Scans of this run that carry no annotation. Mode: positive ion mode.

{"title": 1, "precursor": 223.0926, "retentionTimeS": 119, "peak_mz": [98.0999,102.0318,159.9741,162.1285,172.9807,176.0727,181.0832,183.9254,189.0071,192.0565,200.0764,201.0601,202.0576,223.0941], "abundance": [10,8,7,8,8,10,8,8,8,10,10,9,10,100]}

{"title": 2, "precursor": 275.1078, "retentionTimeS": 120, "peak_mz": [111.0817,160.0068,162.0454,170.9944,185.1634,196.0153,202.0830,216.1167,217.1008,221.0452,233.0669,247.0777,258.0300,275.1093], "abundance": [11,12,12,14,10,9,12,12,10,10,10,11,10,100]}

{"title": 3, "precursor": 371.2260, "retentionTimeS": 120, "peak_mz": [89.0632,133.0832,161.0230,181.0538,183.0921,195.0580,221.1335,226.0203,257.1261,258.0268,276.0748,327.2428,349.1451,371.2277], "abundance": [41,55,47,44,35,35,38,34,38,38,36,34,34,100]}

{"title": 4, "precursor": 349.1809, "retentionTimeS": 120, "peak_mz": [102.0097,113.0389,155.0040,183.1070,185.0856,186.0886,234.0889,278.0792,285.2234,304.1241,315.6996,317.0306,343.1725,349.1848], "abundance": [4,4,4,4,10,9,4,6,4,4,4,4,5,100]}

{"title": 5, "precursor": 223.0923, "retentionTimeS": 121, "peak_mz": [89.0601,95.9650,131.0767,141.9638,143.1050,146.8674,168.0224,177.1147,189.1276,195.1219,202.0689,210.0421,214.0444,223.0931], "abundance": [7,8,7,11,7,7,8,10,6,7,7,7,7,100]}

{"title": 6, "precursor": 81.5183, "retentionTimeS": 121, "peak_mz": [79.0172,79.5196], "abundance": [100,47]}

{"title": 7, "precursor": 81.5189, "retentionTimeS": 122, "peak_mz": [79.0152], "abundance": [100]}

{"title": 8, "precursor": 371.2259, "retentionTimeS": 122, "peak_mz": [118.0706,123.0771,133.0849,147.0700,161.0255,171.0699,177.1125,222.1384,256.1409,267.8989,283.1868,316.0532,327.1978,371.2289], "abundance": [33,29,56,28,35,36,36,28,36,30,37,35,44,100]}

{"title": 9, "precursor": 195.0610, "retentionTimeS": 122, "peak_mz": [121.0651,130.9650,138.0343,154.9594,155.0436,157.0163,161.0583,162.0348,171.9561,173.0330,182.1131,185.0984,187.0722,195.0595], "abundance": [38,36,43,42,38,37,38,35,31,55,38,45,52,100]}

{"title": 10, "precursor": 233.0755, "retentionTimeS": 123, "peak_mz": [126.0424,146.9928,149.0996,157.0300,161.0609,175.0341,179.0615,187.0613,188.0207,197.1087,210.0882,211.0566,217.1184,233.0764], "abundance": [36,25,39,25,26,32,30,27,32,33,28,29,26,100]}

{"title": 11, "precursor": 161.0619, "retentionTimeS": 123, "peak_mz": [105.0737,112.9776,116.0851,118.0403,129.0384,131.9691,137.0842,138.0460,145.0112,148.0564,149.0607,151.0550,158.0517,161.0638], "abundance": [18,18,20,18,22,18,20,21,19,19,22,21,22,100]}

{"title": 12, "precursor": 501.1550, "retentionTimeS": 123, "peak_mz": [169.0533,175.1074,181.0805,205.0732,285.1259,285.1662,300.1477,392.1679,404.1248,430.4004,469.1772,471.1119,499.5807,501.1583], "abundance": [25,25,25,28,27,29,25,27,29,34,30,35,41,100]}

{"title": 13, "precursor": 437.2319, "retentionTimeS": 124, "peak_mz": [183.0975,185.0849,193.0811,219.0641,223.0960,225.1087,239.0813,240.1291,266.0811,351.1375,359.0695,379.1766,435.1695,437.2336], "abundance": [7,8,7,8,13,8,9,7,7,7,7,7,7,100]}

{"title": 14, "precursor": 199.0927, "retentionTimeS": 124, "peak_mz": [93.0647,95.0495,98.0605,99.0385,111.0796,152.0767,156.0116,158.9613,163.0819,167.0666,176.0597,181.0793,189.0653,199.0928], "abundance": [32,32,27,26,27,28,33,26,49,32,28,65,30,100]}

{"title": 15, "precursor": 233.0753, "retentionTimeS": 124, "peak_mz": [106.0347,111.1152,148.0395,151.0696,156.0215,192.9816,208.9935,211.0528,212.0486,213.0758,216.0611,225.0459,225.0788,233.0749], "abundance": [41,36,27,26,27,26,36,66,38,38,26,38,32,100]}

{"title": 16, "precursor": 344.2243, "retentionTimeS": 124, "peak_mz": [163.0717,164.0730,170.0588,177.1121,181.0484,239.1525,252.0642,257.0814,287.1121,308.1774,327.2000,328.1992,335.1530,344.2260], "abundance": [66,46,42,47,41,57,45,44,48,42,100,66,40,42]}

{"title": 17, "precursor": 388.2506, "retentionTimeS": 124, "peak_mz": [85.0633,177.1083,193.0535,235.0674,239.0540,241.1387,252.0390,259.1181,274.1437,287.9964,365.0947,371.2271,372.2314,388.2514], "abundance": [38,35,38,40,35,37,38,39,36,43,46,100,39,52]}

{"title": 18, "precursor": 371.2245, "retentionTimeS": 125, "peak_mz": [97.0657,175.1152,177.1108,202.0546,214.1199,223.0172,250.0554,277.0610,283.1800,327.2023,367.3912,369.1175,369.2993,371.2252], "abundance": [14,14,47,15,13,15,15,13,15,37,15,14,16,100]}

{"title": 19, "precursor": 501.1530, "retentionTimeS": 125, "peak_mz": [155.1129,197.0839,223.0959,241.1046,243.0182,258.0970,337.0992,337.2000,342.1076,402.2704,407.6531,424.1390,472.1087,501.1577], "abundance": [26,24,24,23,25,32,30,22,23,24,28,22,23,100]}

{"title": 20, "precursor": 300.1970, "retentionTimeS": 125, "peak_mz": [90.0633,117.0735,126.0312,133.0861,155.0039,192.1033,211.0570,229.0848,232.0561,241.0057,268.0707,270.1096,283.0561,283.1712], "abundance": [33,34,36,34,35,33,32,34,36,36,63,44,34,100]}

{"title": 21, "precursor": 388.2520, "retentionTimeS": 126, "peak_mz": [133.0886,139.0697,175.1442,181.0965,183.0974,185.1606,233.0692,233.0886,275.1727,336.2067,363.0477,371.2287,372.2394,388.2516], "abundance": [20,18,20,21,24,21,19,19,20,22,18,100,40,23]}

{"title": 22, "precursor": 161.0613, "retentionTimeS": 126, "peak_mz": [101.0010,111.0250,118.0467,121.0376,130.0464,135.0482,138.0447,139.0478,142.0972,143.9657,143.9987,145.0160,147.0482,161.0631], "abundance": [19,16,16,19,17,18,16,30,16,18,15,16,17,100]}

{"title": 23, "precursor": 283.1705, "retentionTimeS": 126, "peak_mz": [89.0595,133.0849,151.0108,154.0464,177.1180,185.0333,202.1225,205.0929,223.1017,243.0274,250.0710,251.0760,257.0748,272.1272], "abundance": [100,62,38,38,51,35,38,43,33,34,50,40,35,40]}

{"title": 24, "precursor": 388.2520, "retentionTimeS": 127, "peak_mz": [89.0593,97.0304,177.1110,179.0667,221.0983,230.0684,261.1209,322.0608,334.1843,371.2270,372.2358,373.2277,381.1359,388.2524], "abundance": [34,29,50,33,35,40,31,31,32,100,57,39,31,42]}

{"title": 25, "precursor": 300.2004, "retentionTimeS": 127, "peak_mz": [137.0841,141.0930,171.0022,178.0375,181.0429,192.1032,203.0190,243.0440,257.1291,259.0701,268.0686,283.0894,283.1755,284.1784], "abundance": [33,25,26,25,26,26,25,26,25,45,39,25,100,42]}

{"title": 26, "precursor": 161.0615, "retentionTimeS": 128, "peak_mz": [97.9737,114.0525,120.0313,126.0467,128.9705,133.0572,133.8918,138.0405,139.0497,140.0524,149.0654,151.0695,158.9987,161.0642], "abundance": [10,9,10,12,9,9,9,26,17,11,11,10,9,100]}

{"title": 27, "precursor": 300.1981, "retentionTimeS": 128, "peak_mz": [119.0804,133.0878,161.0986,195.1177,214.0499,221.0775,225.0695,260.0381,261.0629,268.0646,278.0754,283.1735,284.1720,296.1898], "abundance": [31,49,35,32,34,31,30,32,31,47,40,100,41,32]}

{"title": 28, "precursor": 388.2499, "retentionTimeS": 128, "peak_mz": [89.0574,89.0743,129.0993,131.0742,133.0808,177.1235,189.0233,252.9368,291.0913,297.0090,327.2388,355.1914,364.1404,371.2281], "abundance": [29,29,25,30,28,26,24,30,26,26,25,27,25,100]}

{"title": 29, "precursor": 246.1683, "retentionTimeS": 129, "peak_mz": [85.0290,86.0223,86.0970,95.0644,109.0978,132.0289,167.1084,182.9977,187.0948,194.1195,200.1348,235.0398,240.9223,246.1675], "abundance": [12,17,18,11,10,26,10,10,16,11,10,10,13,100]}

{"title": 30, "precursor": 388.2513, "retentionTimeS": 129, "peak_mz": [89.0585,133.0875,137.0586,183.0300,221.1368,223.0855,271.0548,327.0555,334.0934,371.2275,372.2359,382.4426,386.1661,388.2568], "abundance": [22,26,14,13,13,18,14,13,15,100,19,15,16,39]}

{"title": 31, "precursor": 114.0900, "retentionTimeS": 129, "peak_mz": [112.0297,114.0910], "abundance": [13,100]}

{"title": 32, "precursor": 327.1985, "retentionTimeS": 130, "peak_mz": [133.0834,134.0903,156.9552,177.1138,221.1418,239.1430,253.1524,262.1512,280.1710,283.1742,301.0670,318.0555,325.1221,327.2025], "abundance": [26,15,11,16,11,24,10,11,22,29,10,11,10,100]}

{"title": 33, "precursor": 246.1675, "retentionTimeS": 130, "peak_mz": [85.0276,86.0965,100.0751,132.0281,161.0634,163.9685,169.0248,177.0882,212.1269,216.0552,224.0295,225.0698,227.1617,246.1696], "abundance": [10,31,12,25,11,9,11,9,9,11,10,10,11,100]}

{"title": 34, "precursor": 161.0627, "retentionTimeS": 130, "peak_mz": [111.0251,116.0486,117.0154,125.0643,129.0635,131.9668,138.0393,139.0492,143.0664,147.0845,148.0496,150.0513,157.0175,161.0637], "abundance": [8,10,8,8,7,8,13,19,10,9,7,7,9,100]}

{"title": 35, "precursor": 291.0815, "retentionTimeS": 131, "peak_mz": [123.0420,129.0068,139.0375,143.0693,147.0435,154.0552,159.0842,162.0652,202.0859,207.0570,223.0916,231.1355,235.1254,280.1106], "abundance": [100,23,49,24,33,27,21,31,21,32,31,22,21,22]}

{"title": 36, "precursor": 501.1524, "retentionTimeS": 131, "peak_mz": [161.0619,184.9956,193.1281,219.1172,255.1117,255.1544,258.1356,283.0997,313.0459,331.1137,358.0859,401.1736,415.1698,501.1546], "abundance": [9,9,10,8,13,9,8,9,8,9,9,8,8,100]}

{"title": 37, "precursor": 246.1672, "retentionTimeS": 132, "peak_mz": [85.0247,86.0956,104.0377,132.0304,145.1022,165.0353,187.0932,193.0505,193.1528,205.0432,205.0786,223.9810,227.1134,229.1425], "abundance": [77,100,27,76,31,27,68,33,31,28,35,29,36,31]}

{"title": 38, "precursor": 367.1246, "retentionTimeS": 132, "peak_mz": [153.1313,189.0438,208.0535,227.1015,233.0661,234.0778,247.0868,277.0915,278.0887,321.0757,321.1202,322.1250,345.1178,365.1571], "abundance": [12,15,21,13,20,17,14,21,19,12,100,22,12,23]}

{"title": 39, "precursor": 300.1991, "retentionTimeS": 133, "peak_mz": [89.0608,90.0651,110.9719,133.0871,177.1097,210.0793,239.1433,263.0959,268.0713,283.1739,284.1765,285.1707,293.1220,300.1965], "abundance": [18,11,11,17,15,11,14,12,11,100,16,19,12,13]}

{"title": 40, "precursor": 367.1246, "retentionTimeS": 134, "peak_mz": [141.0954,187.0420,189.0400,223.0527,233.0695,239.1276,269.0857,277.0926,321.1200,322.1298,323.1315,347.1681,365.1430,365.1518], "abundance": [11,11,18,11,12,11,12,31,100,17,12,24,23,28]}

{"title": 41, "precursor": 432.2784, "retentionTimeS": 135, "peak_mz": [133.0832,147.8650,177.1113,186.1096,195.1161,215.0615,223.0587,233.0776,267.0589,358.2852,415.2565,416.2585,430.2034,432.2806], "abundance": [68,40,41,41,41,41,42,47,40,45,91,63,51,100]}

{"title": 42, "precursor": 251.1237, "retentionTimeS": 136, "peak_mz": [101.0730,109.0624,110.9704,115.9605,157.0648,160.1124,163.1157,171.1296,180.1309,187.9850,198.0545,223.0230,229.0522,251.1258], "abundance": [9,10,8,8,9,11,10,11,8,11,9,8,9,100]}

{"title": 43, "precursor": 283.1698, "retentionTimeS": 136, "peak_mz": [109.1019,110.9725,133.0861,135.0921,161.0683,175.0915,197.0838,205.1186,223.0943,225.1114,249.1434,265.0365,267.1357,273.0735], "abundance": [45,52,52,45,52,53,54,91,49,48,100,45,46,46]}

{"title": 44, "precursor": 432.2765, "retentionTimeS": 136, "peak_mz": [133.0855,202.0517,214.0674,233.0708,255.0970,273.1360,373.1662,399.1071,415.2556,416.2603,417.2461,418.0292,430.1918,432.2809], "abundance": [83,29,29,47,32,29,29,33,100,46,36,30,33,38]}

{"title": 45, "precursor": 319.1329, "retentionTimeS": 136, "peak_mz": [125.0366,167.0715,170.0587,185.0847,195.0561,197.0810,208.0822,225.0587,225.0785,226.1428,232.0620,263.0960,270.1086,319.1312], "abundance": [31,26,26,24,25,27,31,28,30,25,24,40,27,100]}

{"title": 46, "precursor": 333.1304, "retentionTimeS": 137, "peak_mz": [137.0596,147.0771,149.0615,167.0700,177.1304,198.1133,198.1385,227.1015,230.0503,246.0837,257.2248,268.0714,297.2253,331.1651], "abundance": [100,29,31,90,24,22,25,23,26,26,26,25,25,24]}

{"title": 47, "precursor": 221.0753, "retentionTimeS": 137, "peak_mz": [111.0963,133.0366,140.1372,167.0588,174.0423,179.0401,180.9438,183.0730,201.0571,202.0687,206.0631,210.1284,219.0492,221.0754], "abundance": [37,33,32,31,36,38,36,82,33,38,40,42,31,100]}

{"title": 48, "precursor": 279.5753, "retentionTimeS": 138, "peak_mz": [124.9891,125.0566,151.0695,165.0149,177.0007,185.0798,191.0784,216.9453,225.0517,252.9907,259.0605,263.1310,265.0398,268.0712], "abundance": [19,18,16,19,18,17,17,16,26,16,86,17,16,100]}

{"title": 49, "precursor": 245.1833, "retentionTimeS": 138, "peak_mz": [86.0967,132.0010,132.0298,157.0274,191.1005,197.1201,199.1838,211.1308,215.0595,217.0919,225.0457,229.1607,236.0569,245.1851], "abundance": [48,37,47,32,33,36,50,36,34,33,35,33,36,100]}

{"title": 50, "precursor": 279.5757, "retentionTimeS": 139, "peak_mz": [97.0481,117.0456,123.0440,153.0534,176.0330,184.8223,214.0414,214.0618,223.0440,226.9068,234.1041,259.0666,268.0687,272.1176], "abundance": [28,26,25,39,27,26,27,24,47,24,25,66,100,24]}

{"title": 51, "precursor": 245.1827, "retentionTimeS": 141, "peak_mz": [101.0670,102.9747,130.0714,132.1017,146.0411,149.0922,167.1086,179.0987,193.0589,198.1302,217.0362,218.0783,221.1042,245.1866], "abundance": [50,47,49,50,57,47,56,59,46,78,46,45,47,100]}

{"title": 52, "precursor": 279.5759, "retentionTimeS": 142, "peak_mz": [124.0260,153.0537,165.0557,178.0560,185.0795,186.0824,191.0069,219.0143,235.0812,259.0646,259.1947,268.0676,269.0685,277.0745], "abundance": [14,16,12,12,50,17,13,17,13,46,15,100,23,16]}

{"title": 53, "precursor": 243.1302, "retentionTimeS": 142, "peak_mz": [107.0824,121.0628,132.1010,135.1175,142.0616,174.0737,197.1282,198.1252,206.0888,207.1043,207.1310,222.0907,225.1276,243.1300], "abundance": [26,32,94,27,29,27,100,53,25,26,28,24,33,98]}

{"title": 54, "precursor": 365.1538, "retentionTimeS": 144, "peak_mz": [167.0712,168.0790,185.1301,217.0596,227.0595,229.1154,239.0845,273.0768,305.1512,333.1375,345.1252,346.1057,363.1635,365.1562], "abundance": [21,11,12,14,16,12,12,11,32,11,15,11,90,100]}

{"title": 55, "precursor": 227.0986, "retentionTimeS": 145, "peak_mz": [99.0443,123.0792,135.0527,139.0517,142.0473,145.9569,155.0682,155.1029,169.0764,190.1003,194.0500,205.0935,208.1489,211.1402], "abundance": [96,60,62,58,59,100,69,85,60,57,60,73,58,87]}

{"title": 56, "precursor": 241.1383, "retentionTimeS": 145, "peak_mz": [132.1023,163.1055,169.0856,195.1384,197.1277,204.9960,210.0361,217.0566,219.0286,219.0689,220.0430,223.0705,229.0853,241.1417], "abundance": [19,19,19,18,19,14,18,15,15,16,16,14,17,100]}

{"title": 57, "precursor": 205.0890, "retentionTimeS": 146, "peak_mz": [120.0881,127.1081,139.0485,148.0420,161.0637,163.0572,172.0865,173.0381,183.0723,184.0708,186.0879,187.1020,192.0508,205.0905], "abundance": [6,6,6,6,18,7,7,6,20,6,6,11,7,100]}

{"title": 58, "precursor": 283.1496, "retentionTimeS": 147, "peak_mz": [99.0384,131.0902,170.0120,177.0060,177.1365,179.1067,193.0533,223.0647,236.1425,239.0846,249.1444,276.1705,281.1396,283.1505], "abundance": [14,12,15,16,14,16,13,15,13,13,17,13,13,100]}

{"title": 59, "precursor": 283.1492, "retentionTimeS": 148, "peak_mz": [101.0550,121.0628,125.0920,151.0720,165.1658,175.1126,205.0873,220.1612,240.1259,243.1289,265.1366,267.1566,267.1826,283.1526], "abundance": [14,19,19,14,13,13,13,14,14,17,21,21,14,100]}

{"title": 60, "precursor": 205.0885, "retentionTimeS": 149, "peak_mz": [126.0446,134.9696,139.0485,141.0898,142.0901,158.9763,159.0942,161.0627,169.0805,183.0777,184.0547,189.0439,189.1685,205.0906], "abundance": [2,2,2,2,2,2,3,8,2,10,4,7,2,100]}

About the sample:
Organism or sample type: Homo sapiens
Mass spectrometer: maXis
Time: 4 months after first collection (Time2)
Material: hand skin swab
Method: maXis Impact, ESI positive
Extract: ethanol-water (1:1)
Title: Trace detection 10 volunteers 4 months later Time2
